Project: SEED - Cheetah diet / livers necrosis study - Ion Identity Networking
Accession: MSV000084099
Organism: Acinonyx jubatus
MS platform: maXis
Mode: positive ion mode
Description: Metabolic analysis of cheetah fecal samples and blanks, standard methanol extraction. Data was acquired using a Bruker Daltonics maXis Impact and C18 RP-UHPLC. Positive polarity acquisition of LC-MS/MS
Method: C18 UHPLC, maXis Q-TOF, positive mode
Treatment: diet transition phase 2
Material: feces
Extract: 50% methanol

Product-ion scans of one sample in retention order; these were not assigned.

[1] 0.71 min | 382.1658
mass/charge	int
84.9599	6
138.0224	7
156.0334	10
174.0444	6
184.0283	87
185.0311	5
192.0536	3
202.0386	100
203.0425	7
204.0397	2
220.0491	40
221.0525	2
283.0965	18
301.1060	5

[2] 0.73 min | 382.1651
mass/charge	int
84.9594	7
138.0220	7
156.0325	15
174.0423	8
184.0279	97
185.0322	6
192.0532	7
202.0386	100
203.0408	8
220.0486	43
221.0518	5
283.0968	20
284.1006	3
301.1038	4

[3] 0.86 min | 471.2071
mass/charge	int
132.0656	14
166.0489	7
195.0765	72
196.0784	8
223.0712	100
224.0730	15
294.1475	9
322.1434	5

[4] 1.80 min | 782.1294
mass/charge	int
144.0809	100
145.0839	8
161.1065	27
162.1078	2
622.0278	23
623.0223	3

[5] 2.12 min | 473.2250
mass/charge	int
116.0699	17
161.0717	6
195.0765	63
196.0799	6
223.0721	100
224.0739	12
232.1408	5
294.1464	13
322.1421	8

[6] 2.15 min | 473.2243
mass/charge	int
116.0718	16
161.0683	3
195.0475	3
195.0773	61
196.0751	4
213.0846	3
223.0281	2
223.0718	100
224.0740	18
232.1483	2
241.0856	2
294.1452	8
322.1367	9

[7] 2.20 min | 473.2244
mass/charge	int
116.0711	9
122.0602	3
166.0506	3
195.0765	66
196.0790	5
213.0891	4
223.0711	100
224.0747	15
232.1437	5
241.0818	3
294.1434	9
322.1410	9
323.1430	3

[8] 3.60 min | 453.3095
mass/charge	int
86.0963	5
136.0771	5
140.0672	4
245.0895	4
249.9674	4
384.2529	100
385.2580	18
386.2623	8
453.3102	56

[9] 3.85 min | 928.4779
mass/charge	int
86.0975	13
126.0574	12
187.1445	58
215.1393	100
279.1362	15
300.1173	10
328.2255	23
649.3661	11
662.8391	12
663.3361	9
764.3658	50
764.8693	24
765.3669	11
928.4780	19

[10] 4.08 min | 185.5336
mass/charge	int
84.9602	15
118.0429	8
138.0025	5
140.0124	11
147.0097	18
152.0122	4
152.0632	19
153.0690	7
156.0159	10
165.0209	24
174.0256	100
181.0633	18
183.0330	15

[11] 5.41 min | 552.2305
mass/charge	int
395.2250	79
396.2284	18
413.2359	75
414.2389	33
431.2480	34
493.1923	81
494.1952	21
511.2044	100
512.2084	33
513.1998	11
529.2168	94
530.2165	24
531.2142	12
547.2275	22

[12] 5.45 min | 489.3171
mass/charge	int
81.0718	5
100.0752	6
411.2143	6
428.3295	6
429.2280	12
430.2310	6
431.2777	16
447.2455	14
453.2591	17
454.2662	6
465.2488	17
466.2547	10
489.3203	100

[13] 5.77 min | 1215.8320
mass/charge	int
435.2467	2
819.5074	7
820.5119	7
821.5229	70
822.5273	38
823.5389	100
824.5434	46
825.5439	13
826.5512	3
827.5349	2
1215.8243	2

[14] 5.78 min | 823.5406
mass/charge	int
413.2382	12
429.2424	17
430.2487	11
431.2445	16
435.2497	29
447.2431	15
449.2589	16
465.2537	21
624.3708	9
625.8724	9
805.5226	19
806.5240	9
821.5247	80
823.5365	100

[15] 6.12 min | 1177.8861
mass/charge	int
339.2686	10
340.2722	3
357.2796	100
358.2826	45
359.2857	6
375.2897	32
376.2931	8
393.3000	4
767.5820	5
768.5855	3
785.5928	26
786.5961	15
787.6000	4

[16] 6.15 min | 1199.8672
mass/charge	int
413.2667	66
414.2699	19
415.2825	100
416.2864	25
417.2891	3
433.2932	14
434.2964	4
805.5570	2
807.5746	16
808.5778	8
809.5806	2

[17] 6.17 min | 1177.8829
mass/charge	int
339.2707	8
355.2650	5
357.2791	100
358.2829	28
359.2856	4
373.2748	9
374.2749	2
375.2901	15
376.2912	4
767.5839	2
783.5756	2
785.5915	8
786.5928	5

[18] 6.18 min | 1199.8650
mass/charge	int
413.2683	82
414.2722	26
415.2138	2
415.2817	100
416.2844	20
417.2940	5
433.2937	21
434.2964	3
805.5513	3
807.5759	13
808.5873	7
809.5960	3

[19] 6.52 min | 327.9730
mass/charge	int
113.0006	7
114.0144	6
114.9941	15
116.9913	11
128.9967	7
142.0050	53
144.0020	16
264.9835	41
265.9911	6
266.9809	12
291.9973	48
293.0011	22
293.9907	14
327.9737	100

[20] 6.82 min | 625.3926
mass/charge	int
331.9525	2
393.9698	4
413.9781	3
455.9899	3
475.9945	4
477.9920	6
540.0062	14
541.0111	3
558.0173	5
622.0284	100
623.0323	26
625.3924	23

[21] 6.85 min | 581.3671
mass/charge	int
581.3668	100

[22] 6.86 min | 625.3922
mass/charge	int
331.9512	2
393.9698	3
413.9762	2
415.9721	3
455.9883	3
475.9945	2
477.9897	5
540.0078	11
541.0071	3
558.0168	4
622.0291	100
623.0319	26
625.3901	3

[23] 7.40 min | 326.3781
mass/charge	int
186.2208	21
326.3785	100

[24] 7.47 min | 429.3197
mass/charge	int
85.0293	5
165.0875	6
311.2960	71
312.2992	24
429.3172	100

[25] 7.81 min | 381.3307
mass/charge	int
111.0366	9
129.0480	24
131.0267	6
145.0410	11
303.1817	5
363.3188	30
381.3309	100

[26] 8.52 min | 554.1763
mass/charge	int
207.0314	25
223.0634	81
224.0642	21
225.0447	37
266.9995	27
281.0507	38
285.0095	40
299.0607	70
311.2958	28
355.0722	100
356.0717	32
550.6297	38
551.6312	89
552.6342	28

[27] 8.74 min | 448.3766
mass/charge	int
80.9489	3
448.3752	100

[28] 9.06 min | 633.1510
mass/charge	int
73.0471	2
223.0642	5
225.0604	3
285.0089	2
287.0049	2
299.0636	3
301.0609	2
355.0714	5
356.0730	4
357.0681	10
358.0689	3
361.0255	2
373.0993	2
633.1497	100

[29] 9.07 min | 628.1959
mass/charge	int
223.0641	45
225.0430	20
266.9985	13
281.0512	22
285.0100	36
299.0610	31
341.0177	11
355.0696	100
356.0688	33
357.0685	24
359.0282	24
371.0995	18
372.1031	9
429.0874	11

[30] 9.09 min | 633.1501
mass/charge	int
207.0323	3
223.0618	5
225.0595	7
227.0415	4
283.2646	8
285.0152	3
300.0577	3
301.0602	4
311.2918	8
355.0679	4
356.0790	3
357.0651	9
358.0707	9
633.1487	100
